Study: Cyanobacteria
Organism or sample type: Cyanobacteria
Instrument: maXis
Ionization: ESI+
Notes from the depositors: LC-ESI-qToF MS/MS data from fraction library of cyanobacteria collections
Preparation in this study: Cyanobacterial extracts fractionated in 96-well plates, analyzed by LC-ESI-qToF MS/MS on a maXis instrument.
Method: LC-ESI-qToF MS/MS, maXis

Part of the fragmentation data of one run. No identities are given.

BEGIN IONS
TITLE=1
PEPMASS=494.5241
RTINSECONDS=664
158.9666 8
222.9810 9
226.9529 22
239.2392 9
242.0881 9
315.1650 11
326.8696 9
331.0737 8
343.2166 9
357.8968 8
359.8756 8
425.1346 11
447.3788 15
448.3858 12
454.2894 8
455.3129 100
456.3139 25
463.2817 9
469.3781 9
491.3964 9
491.4472 9
492.3023 13
END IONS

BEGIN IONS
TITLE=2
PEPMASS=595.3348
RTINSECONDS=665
155.0742 36
158.9580 39
159.9684 35
176.1013 34
205.1149 37
217.1108 33
221.1546 33
226.9488 100
285.0986 39
299.2005 33
307.1718 32
315.1773 36
319.2299 36
329.2515 36
362.9393 53
414.2233 36
430.9054 45
456.3271 35
492.5636 37
526.2990 33
593.3952 53
593.4342 53
END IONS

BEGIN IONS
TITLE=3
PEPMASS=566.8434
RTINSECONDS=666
158.9652 25
159.0033 9
226.9500 53
240.1303 19
262.1451 34
263.1468 18
264.0905 11
265.9659 9
282.3187 10
284.1237 100
294.9482 21
362.9206 32
387.3013 9
413.3931 11
430.9135 52
523.5755 10
535.3226 9
563.3071 17
563.3945 9
564.2999 17
565.2788 11
565.3254 18
END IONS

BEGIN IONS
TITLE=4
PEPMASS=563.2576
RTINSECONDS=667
130.1656 20
139.0775 18
158.9645 37
178.1214 38
186.7934 17
226.9494 47
234.1472 27
262.1422 100
263.1449 30
284.1216 92
294.9419 21
304.1507 51
362.9258 74
366.2744 17
430.9183 23
461.2871 25
506.3513 17
520.7748 17
535.3104 26
560.3745 39
561.3168 21
561.3917 54
END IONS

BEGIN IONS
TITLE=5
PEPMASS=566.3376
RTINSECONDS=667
158.9632 34
179.1237 14
226.9507 100
248.1304 12
262.1446 82
263.1469 21
284.1256 76
284.1749 12
285.1283 19
286.1335 13
294.9335 36
353.2774 13
362.9233 80
424.1577 14
430.9143 92
431.9080 18
521.4147 16
562.5812 18
562.8738 12
563.2961 42
563.3909 13
564.3076 37
END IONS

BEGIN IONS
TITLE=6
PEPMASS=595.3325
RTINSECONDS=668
147.0826 35
151.9652 35
158.9630 38
226.9510 65
254.2826 42
281.1409 39
293.1802 40
301.2165 36
340.2366 43
362.9288 35
377.3496 35
384.1397 36
388.8530 100
416.2749 76
417.2812 40
449.2516 35
474.7935 36
525.2907 65
526.2896 72
561.3455 36
563.3649 38
593.4099 88
END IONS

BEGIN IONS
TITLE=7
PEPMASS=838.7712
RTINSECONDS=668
158.9630 18
165.0916 10
226.9501 100
233.1143 9
268.2841 10
339.1804 9
362.9242 18
381.3915 9
430.9134 11
438.4954 15
455.3065 16
495.0472 11
498.8966 11
546.3901 10
566.8911 19
622.4119 9
634.8739 24
702.8615 21
738.4845 10
770.4230 9
771.5156 15
835.5765 14
END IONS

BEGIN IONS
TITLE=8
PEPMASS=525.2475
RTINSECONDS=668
121.8515 36
153.0513 39
184.8898 37
227.9576 42
232.1250 35
252.8727 35
315.1519 37
320.8652 61
419.2425 37
422.8842 40
443.1920 35
455.3153 100
482.3526 53
490.3225 40
494.5339 40
522.5598 88
522.5942 87
523.3118 35
523.3721 41
523.4078 35
523.5531 39
523.6030 64
END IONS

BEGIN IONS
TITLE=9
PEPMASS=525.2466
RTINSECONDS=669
108.0806 36
170.1220 32
172.1104 38
184.8882 42
243.1224 47
255.9317 40
273.1386 35
312.3288 35
320.8604 35
331.1776 35
385.1735 42
388.9469 35
424.1286 36
451.4088 31
455.2765 38
455.3128 99
456.3105 33
505.3257 40
522.5644 100
523.3393 60
523.5832 55
523.5933 92
END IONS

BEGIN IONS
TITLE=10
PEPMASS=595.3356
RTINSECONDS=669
171.1173 38
174.0762 50
184.8917 43
203.0961 42
213.1007 43
226.9494 82
233.0746 38
271.1397 41
322.1304 39
342.0524 48
357.1432 39
459.3440 50
460.0052 40
471.2707 41
506.5743 40
514.2382 44
525.2869 87
553.5144 44
559.3951 39
562.3637 69
593.3882 100
593.4858 51
END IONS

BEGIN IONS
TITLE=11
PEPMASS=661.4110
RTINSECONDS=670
135.0035 37
140.0710 69
173.1574 33
185.1323 38
205.2052 44
209.0392 37
226.9470 100
243.1779 47
243.9448 53
273.1547 33
340.2138 42
349.1972 40
375.2068 46
379.9273 35
380.2802 33
524.8184 44
592.8064 34
618.4112 33
657.4686 39
659.3547 62
659.4618 52
659.5211 54
END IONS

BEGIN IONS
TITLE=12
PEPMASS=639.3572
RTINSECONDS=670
95.0866 62
186.0837 39
213.1643 45
216.9310 47
226.9480 81
233.0834 43
274.1289 49
283.2549 67
303.1145 55
331.1735 40
367.0619 40
370.7726 41
383.2464 45
418.8750 41
562.0186 48
562.2752 46
568.3927 43
569.2980 100
594.6570 41
622.9268 50
636.3268 50
637.4453 55
END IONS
